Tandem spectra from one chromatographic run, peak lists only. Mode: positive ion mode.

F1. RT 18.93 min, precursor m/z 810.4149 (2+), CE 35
[
> 456.2049 3
> 665.7824 7
> 666.5287 8
> 680.0168 51
> 681.0238 10
> 722.6561 15
> 723.6177 4
> 727.6655 3
> 736.5630 100
> 737.4080 15
> 738.0179 4
> 788.0672 17
> 788.9540 4
> 793.5486 4
> 801.7546 14
> 994.4634 6
> 1065.4227 8
> 1066.4561 4
> 1164.4697 18
> 1165.4558 10
> 1166.5958 4
> 1221.4559 9
> 1222.4955 6
]

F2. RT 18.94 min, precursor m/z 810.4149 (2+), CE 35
[
> 308.2393 3
> 666.0326 13
> 680.0576 51
> 681.0932 11
> 722.5806 11
> 723.5953 3
> 736.5635 100
> 737.6504 20
> 788.0241 16
> 789.1188 3
> 793.1179 5
> 801.7833 28
> 802.5567 7
> 994.3889 4
> 1065.4000 8
> 1066.4727 4
> 1164.4288 18
> 1165.4783 12
> 1166.5028 5
> 1221.5242 7
> 1222.5449 6
]

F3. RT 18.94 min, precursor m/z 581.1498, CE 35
[
> 444.1075 6
> 462.1686 8
> 474.0916 8
> 486.2299 6
> 498.1674 7
> 516.1074 19
> 528.1349 12
> 546.0361 25
> 564.0739 100
]

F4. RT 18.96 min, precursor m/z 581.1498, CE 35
[
> 443.1208 10
> 461.0344 9
> 473.1181 8
> 485.1020 6
> 497.0823 7
> 515.0473 19
> 516.1407 4
> 527.1149 12
> 528.0992 4
> 545.0842 25
> 546.1973 6
> 563.0366 100
> 564.1473 21
]

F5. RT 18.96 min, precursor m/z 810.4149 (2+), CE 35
[
> 308.2217 5
> 456.1489 4
> 666.0945 23
> 666.9915 5
> 679.7859 47
> 680.3884 33
> 681.0110 19
> 722.5921 26
> 723.6320 4
> 728.3370 5
> 736.2849 98
> 737.0148 100
> 737.9609 9
> 788.0879 26
> 789.0214 8
> 793.1086 10
> 794.1954 8
> 801.3306 5
> 801.9424 19
> 994.3810 8
> 995.4384 5
> 1065.3833 16
> 1066.4413 9
> 1164.4564 32
> 1165.4729 25
> 1166.5309 5
> 1221.4485 15
> 1222.5706 9
]

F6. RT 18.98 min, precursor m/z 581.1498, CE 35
[
> 443.2769 5
> 444.1051 17
> 462.1364 7
> 474.1377 7
> 486.0824 6
> 498.0984 10
> 515.5474 4
> 516.1656 17
> 528.1149 23
> 546.1021 37
> 564.0432 100
]

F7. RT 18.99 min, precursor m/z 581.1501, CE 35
[
> 425.0784 5
> 443.0586 23
> 444.1108 6
> 461.1046 9
> 473.1487 6
> 485.0731 4
> 497.0848 11
> 515.0607 20
> 516.1677 5
> 527.0746 24
> 528.1804 8
> 545.0409 43
> 546.1382 11
> 563.0035 100
> 564.0535 22
]

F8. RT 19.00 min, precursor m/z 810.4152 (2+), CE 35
[
> 308.1979 4
> 666.1073 19
> 667.2098 4
> 679.7881 43
> 680.4676 45
> 681.3613 6
> 722.6026 22
> 723.5549 6
> 727.6019 5
> 728.4767 4
> 736.3678 100
> 737.0617 86
> 738.1637 7
> 787.7781 14
> 788.5126 14
> 792.7452 4
> 793.5942 9
> 801.8840 26
> 994.3271 7
> 995.3992 4
> 1065.3971 13
> 1066.4418 8
> 1164.3577 30
> 1165.4583 22
> 1166.4928 5
> 1221.4584 12
> 1222.3862 8
> 1223.4546 6
]

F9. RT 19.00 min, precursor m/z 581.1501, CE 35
[
> 426.1519 7
> 443.1467 8
> 444.1444 33
> 462.1136 6
> 474.2114 4
> 492.1817 4
> 498.0994 14
> 516.1369 25
> 528.0724 40
> 546.0646 56
> 564.0430 100
]

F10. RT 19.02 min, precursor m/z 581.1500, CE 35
[
> 425.0692 5
> 443.0976 39
> 444.1857 10
> 461.0767 7
> 473.0480 5
> 491.1166 4
> 497.1467 12
> 498.2202 4
> 515.1069 20
> 516.1347 6
> 527.1036 37
> 528.1697 11
> 545.0605 59
> 546.0638 14
> 563.0294 100
> 564.0998 19
]

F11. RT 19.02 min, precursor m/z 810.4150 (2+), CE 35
[
> 308.2295 5
> 439.0872 3
> 456.2266 3
> 665.8344 13
> 666.5361 10
> 680.0788 80
> 681.0032 17
> 722.3339 12
> 723.1754 12
> 727.7359 5
> 728.6530 4
> 736.3070 87
> 737.0612 100
> 787.7882 12
> 788.5884 15
> 793.1270 9
> 794.0903 5
> 801.8726 25
> 994.4419 7
> 995.3996 3
> 1065.3961 12
> 1066.4738 7
> 1164.3962 26
> 1165.4963 20
> 1166.5092 5
> 1221.4685 11
> 1222.4761 7
> 1223.5607 4
]

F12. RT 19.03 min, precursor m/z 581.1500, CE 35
[
> 426.1363 6
> 443.2505 11
> 444.1562 40
> 462.1453 6
> 474.2031 5
> 492.2609 4
> 498.1465 13
> 516.2010 23
> 527.6038 6
> 528.2076 41
> 546.0637 72
> 563.9697 100
]

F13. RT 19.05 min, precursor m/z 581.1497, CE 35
[
> 425.1260 7
> 443.1442 44
> 444.1336 10
> 461.0724 6
> 473.1057 4
> 491.0768 5
> 497.1804 12
> 498.1923 4
> 515.1111 20
> 516.0845 6
> 527.0992 42
> 528.0740 12
> 545.0499 60
> 546.0735 16
> 563.0631 100
> 564.0716 19
]

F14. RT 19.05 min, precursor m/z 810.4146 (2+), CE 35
[
> 665.8379 6
> 666.4590 7
> 679.8838 29
> 680.5535 21
> 722.6520 14
> 723.6453 3
> 727.9157 4
> 736.5765 100
> 737.5711 14
> 788.0953 16
> 789.1237 5
> 793.5009 4
> 802.0456 12
> 994.3340 4
> 1065.4276 7
> 1066.4412 4
> 1164.4556 18
> 1165.4738 10
> 1166.4504 4
> 1221.5509 7
> 1222.5608 4
]

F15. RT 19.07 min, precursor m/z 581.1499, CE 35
[
> 425.1088 7
> 443.1005 41
> 444.2252 9
> 461.0443 8
> 473.1183 4
> 491.0924 4
> 497.0889 12
> 498.0964 4
> 515.0744 21
> 516.1263 4
> 527.0820 38
> 528.0798 12
> 545.0517 60
> 546.1837 16
> 562.4631 5
> 563.0657 100
> 564.1742 21
]

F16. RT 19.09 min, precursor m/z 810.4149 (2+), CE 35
[
> 665.7504 9
> 666.5924 8
> 679.8056 31
> 680.4562 30
> 722.6674 13
> 736.5573 100
> 737.4210 14
> 788.1052 16
> 793.5403 7
> 801.9432 39
> 994.4009 7
> 1065.4832 10
> 1066.5310 4
> 1164.4518 23
> 1165.4412 12
> 1221.5558 10
> 1222.5221 6
]

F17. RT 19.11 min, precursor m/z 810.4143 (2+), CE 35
[
> 308.1967 5
> 456.3040 4
> 665.8159 12
> 666.4808 14
> 680.0733 83
> 681.0723 15
> 722.6069 21
> 723.5396 5
> 727.6025 6
> 736.3494 100
> 737.0939 89
> 788.1066 29
> 789.1220 5
> 793.6519 13
> 801.8057 24
> 994.3992 7
> 995.4545 3
> 1065.3655 14
> 1066.4893 8
> 1164.3862 29
> 1165.4302 20
> 1166.4219 8
> 1221.4795 14
> 1222.4666 9
> 1223.4865 4
]

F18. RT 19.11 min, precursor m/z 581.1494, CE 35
[
> 425.1125 7
> 443.0922 37
> 461.0633 8
> 473.1401 6
> 491.1870 4
> 497.1112 13
> 515.0904 22
> 527.1042 35
> 545.0833 55
> 563.0392 100
]

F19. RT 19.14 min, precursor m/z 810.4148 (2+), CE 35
[
> 308.2184 5
> 439.2416 3
> 666.1230 23
> 667.1649 4
> 680.0031 79
> 681.0058 19
> 722.4018 11
> 723.0455 12
> 727.9521 8
> 736.3705 100
> 737.0344 82
> 737.9639 9
> 787.7902 14
> 788.4738 11
> 789.3055 5
> 793.5021 10
> 801.7424 24
> 802.5550 3
> 994.3836 7
> 1065.4297 12
> 1066.3665 8
> 1164.4204 28
> 1165.4287 20
> 1166.5458 7
> 1221.4457 12
> 1222.5400 7
> 1223.4952 3
]

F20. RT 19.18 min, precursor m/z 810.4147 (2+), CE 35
[
> 308.1569 4
> 666.0473 23
> 679.7470 44
> 680.4586 43
> 722.3177 10
> 723.0850 12
> 727.5990 5
> 736.3595 100
> 737.0249 66
> 788.0712 22
> 788.8863 3
> 793.1175 7
> 793.8848 4
> 801.9235 64
> 994.3667 7
> 1065.3807 14
> 1066.4504 6
> 1164.4490 34
> 1165.4966 19
> 1221.5042 13
> 1222.4734 7
]

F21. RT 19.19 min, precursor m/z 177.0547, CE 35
[
> 134.9708 5
> 145.0157 100
> 146.0486 6
]

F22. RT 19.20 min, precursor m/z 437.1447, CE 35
[
> 249.1251 5
> 267.0543 30
> 273.1393 6
> 285.0829 100
> 291.1424 23
> 296.9880 5
> 315.0686 10
> 332.9896 6
> 357.0668 13
> 383.1580 6
> 401.1584 14
> 419.0003 44
]

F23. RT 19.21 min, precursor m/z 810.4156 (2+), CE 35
[
> 308.2076 4
> 456.1965 4
> 666.0609 26
> 679.8471 63
> 680.4925 36
> 722.4000 15
> 723.0252 11
> 728.0022 7
> 736.3052 100
> 736.9315 79
> 788.0906 26
> 793.1597 9
> 793.9759 3
> 801.3581 8
> 802.0073 51
> 994.3472 8
> 995.3928 4
> 1065.3594 14
> 1066.3885 7
> 1164.3990 36
> 1165.5098 18
> 1166.5178 3
> 1221.4170 15
> 1222.5139 8
> 1358.4965 3
]

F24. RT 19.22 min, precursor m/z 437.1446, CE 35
[
> 249.0919 3
> 267.0404 30
> 273.1311 5
> 285.0536 100
> 291.0731 25
> 297.1478 5
> 315.1343 8
> 333.0523 7
> 357.0371 13
> 383.1471 6
> 401.0606 17
> 419.0591 42
]

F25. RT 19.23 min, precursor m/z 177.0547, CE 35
[
> 134.9683 13
> 144.9856 100
> 146.1096 7
]

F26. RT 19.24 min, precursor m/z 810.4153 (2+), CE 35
[
> 666.0343 14
> 666.9251 3
> 679.7899 33
> 680.4863 27
> 722.6551 14
> 728.0315 4
> 736.5987 100
> 737.4677 7
> 787.7928 7
> 788.4436 8
> 793.2132 5
> 794.0547 3
> 801.3670 5
> 802.1190 35
> 994.4048 6
> 1065.3992 9
> 1066.3719 4
> 1164.4982 17
> 1165.4922 13
> 1221.4637 9
> 1222.5752 5
]

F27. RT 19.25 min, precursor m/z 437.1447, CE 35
[
> 249.0784 3
> 267.0352 29
> 273.1039 6
> 285.0556 100
> 291.0841 23
> 296.9310 5
> 315.1047 9
> 333.0448 8
> 357.0343 13
> 383.1562 6
> 401.0603 15
> 418.9724 45
]

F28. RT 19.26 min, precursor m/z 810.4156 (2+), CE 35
[
> 308.2076 4
> 456.1818 4
> 666.0803 23
> 680.0607 83
> 681.0467 22
> 722.3176 10
> 723.0507 14
> 727.5425 6
> 728.4384 5
> 736.3116 92
> 737.0500 100
> 788.0707 27
> 788.9519 5
> 793.0777 11
> 793.8331 7
> 801.8071 23
> 994.3567 7
> 1065.4253 13
> 1066.3796 7
> 1067.4021 3
> 1164.4316 30
> 1165.4636 18
> 1166.5393 7
> 1221.5433 12
> 1222.5977 9
> 1358.4742 3
]

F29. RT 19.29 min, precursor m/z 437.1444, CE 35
[
> 223.1440 10
> 249.0870 5
> 267.0489 31
> 273.1225 6
> 285.0944 100
> 291.1278 26
> 296.9548 4
> 315.0218 10
> 333.0109 6
> 357.0839 14
> 383.0390 5
> 390.9435 7
> 400.9846 17
> 419.0225 50
]

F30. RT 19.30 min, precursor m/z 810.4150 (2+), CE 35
[
> 666.0428 12
> 680.0348 51
> 681.0438 11
> 722.4119 7
> 723.0873 8
> 727.7038 5
> 736.5716 100
> 737.5165 23
> 787.7479 9
> 788.5313 11
> 792.9054 4
> 793.7453 7
> 801.6627 13
> 994.4248 4
> 1065.3833 9
> 1066.4354 5
> 1164.4193 19
> 1165.4932 12
> 1166.4948 4
> 1221.4388 10
> 1222.5256 6
]

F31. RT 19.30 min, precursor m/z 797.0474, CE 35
[
> 245.1353 7
> 261.1192 3
> 273.0001 6
> 275.0671 7
> 289.1313 4
> 291.0121 19
> 317.1039 48
> 318.9750 7
> 335.0199 43
> 337.0002 100
> 443.0203 20
> 445.0667 4
> 460.9186 12
> 463.1508 9
> 734.9133 7
> 760.9167 10
> 778.8923 47
]

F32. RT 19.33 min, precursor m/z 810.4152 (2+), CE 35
[
> 308.2855 3
> 666.1175 13
> 666.9011 4
> 680.0374 60
> 680.9661 12
> 722.6535 14
> 723.4953 3
> 728.1658 4
> 735.9461 5
> 736.5970 100
> 737.5138 19
> 788.0110 18
> 789.0422 3
> 792.7670 3
> 793.5740 7
> 801.7153 15
> 802.5150 3
> 994.3411 4
> 1065.4812 10
> 1066.5085 4
> 1164.4626 18
> 1165.4521 15
> 1166.4814 3
> 1221.4771 9
> 1222.5302 5
]

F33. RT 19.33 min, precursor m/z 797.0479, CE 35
[
> 245.0766 9
> 263.0793 3
> 273.0857 8
> 275.1172 9
> 289.0500 3
> 290.9795 18
> 301.1575 3
> 317.0253 46
> 318.0634 8
> 319.0428 7
> 335.0200 50
> 336.1765 7
> 337.0773 100
> 338.0405 13
> 442.9913 23
> 444.0112 5
> 445.0759 3
> 460.9664 15
> 462.0801 4
> 463.0764 7
> 735.0783 6
> 760.9062 10
> 778.8700 43
> 779.9467 13
]

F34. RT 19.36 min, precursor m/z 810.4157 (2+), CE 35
[
> 308.2347 4
> 456.2682 4
> 538.2008 4
> 666.3637 21
> 671.5509 4
> 679.8303 42
> 680.4849 40
> 681.4784 6
> 722.6794 19
> 723.4513 6
> 728.1041 6
> 736.3608 100
> 737.0300 75
> 738.0121 9
> 787.8393 15
> 788.5601 12
> 792.9016 5
> 793.6027 7
> 801.7306 20
> 994.3369 6
> 995.4144 4
> 1065.3903 9
> 1066.4502 7
> 1164.4347 27
> 1165.4910 19
> 1166.5105 5
> 1221.4911 11
> 1222.4855 9
]

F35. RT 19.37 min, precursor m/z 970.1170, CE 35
[
> 782.9938 100
]

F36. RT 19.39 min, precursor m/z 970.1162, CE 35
[
> 782.9280 100
]

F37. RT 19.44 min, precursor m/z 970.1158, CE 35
[
> 782.8668 100
]

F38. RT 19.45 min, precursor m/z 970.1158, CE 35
[
> 783.0623 35
> 784.0801 100
]

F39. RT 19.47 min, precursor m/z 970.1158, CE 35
[
> 782.9075 100
]

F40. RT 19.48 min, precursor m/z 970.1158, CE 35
[
> 782.9123 22
> 784.0007 100
]

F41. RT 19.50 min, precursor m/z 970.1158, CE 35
[
> 782.9337 100
]

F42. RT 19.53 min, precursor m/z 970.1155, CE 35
[
> 782.9089 100
]

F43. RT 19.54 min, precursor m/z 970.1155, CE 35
[
> 782.9066 100
> 783.9149 28
]

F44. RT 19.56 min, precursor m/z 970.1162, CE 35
[
> 782.9256 100
]

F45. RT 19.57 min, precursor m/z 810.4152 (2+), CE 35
[
> 308.2227 4
> 665.8638 15
> 666.5063 11
> 679.8218 49
> 680.4709 43
> 722.3599 14
> 723.0533 11
> 727.7570 5
> 736.3687 100
> 736.9782 70
> 787.8364 17
> 788.5147 13
> 793.0798 7
> 793.9653 5
> 801.4272 12
> 802.1312 49
> 994.3282 7
> 995.3587 4
> 1065.4382 13
> 1066.3828 7
> 1164.4182 29
> 1165.4995 18
> 1166.6104 3
> 1221.4631 13
> 1222.5396 10
]

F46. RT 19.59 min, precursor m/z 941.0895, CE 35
[
> 275.1324 7
> 277.0395 30
> 278.0056 3
> 302.9644 66
> 304.1798 9
> 321.0921 4
> 428.9783 12
> 431.1374 8
> 447.0727 5
> 449.0269 8
> 459.0039 24
> 459.9807 4
> 467.0851 4
> 477.0374 100
> 478.0748 17
> 494.9513 8
> 557.0710 4
> 575.1016 5
> 585.1001 11
> 602.8837 19
> 604.0726 5
> 620.9969 58
> 622.1019 13
> 922.8094 6
]

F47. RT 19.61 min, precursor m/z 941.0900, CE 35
[
> 275.0660 6
> 277.0503 35
> 278.1419 4
> 303.0764 84
> 304.0149 10
> 321.1141 5
> 347.2047 4
> 365.1797 3
> 402.9019 4
> 411.0770 4
> 429.0593 15
> 430.9915 11
> 447.1477 5
> 448.9389 18
> 459.0432 33
> 459.9878 4
> 466.9666 4
> 476.9882 100
> 477.9807 18
> 494.9744 12
> 557.0597 8
> 575.1648 5
> 585.0444 10
> 602.9995 24
> 604.0245 5
> 621.0158 76
> 622.0234 11
> 922.7970 6
]

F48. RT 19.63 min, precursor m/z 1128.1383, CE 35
[
> 940.3226 12
> 940.9404 100
]

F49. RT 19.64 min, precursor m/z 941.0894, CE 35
[
> 275.0692 7
> 277.0897 29
> 278.1429 4
> 285.1304 4
> 303.0479 75
> 304.1315 8
> 329.1227 3
> 365.0611 4
> 402.9839 3
> 429.0790 13
> 430.0674 4
> 431.0654 9
> 447.1348 4
> 448.9830 13
> 458.9775 25
> 460.1224 4
> 466.9428 4
> 476.9991 100
> 478.1286 14
> 494.8864 8
> 557.0669 6
> 574.9872 6
> 585.0020 9
> 602.9327 24
> 604.0905 6
> 620.9807 65
> 622.1380 11
> 922.8805 6
]

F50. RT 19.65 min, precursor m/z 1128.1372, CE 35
[
> 940.2308 8
> 940.8990 100
> 942.0103 23
]

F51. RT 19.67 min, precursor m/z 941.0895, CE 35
[
> 275.0635 8
> 277.0192 35
> 278.1102 4
> 285.1230 5
> 303.0289 73
> 304.0702 11
> 321.1488 5
> 365.0510 3
> 402.9717 4
> 429.0309 16
> 431.0605 10
> 447.1063 4
> 449.0123 12
> 458.9926 28
> 459.9752 4
> 466.9437 4
> 477.0323 100
> 478.0970 16
> 494.8770 9
> 557.1738 6
> 575.0032 4
> 585.0804 11
> 603.0589 23
> 603.9681 5
> 621.0249 64
> 622.1146 12
> 922.8280 7
]

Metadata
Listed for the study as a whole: Jatropha curcas, blank sample
MS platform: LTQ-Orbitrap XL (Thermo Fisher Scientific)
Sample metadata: dev stage: stage 4; isolate: KDRI2022_SE15_JC0004; organism: Jatropha curcas; tissue: fruit
Study: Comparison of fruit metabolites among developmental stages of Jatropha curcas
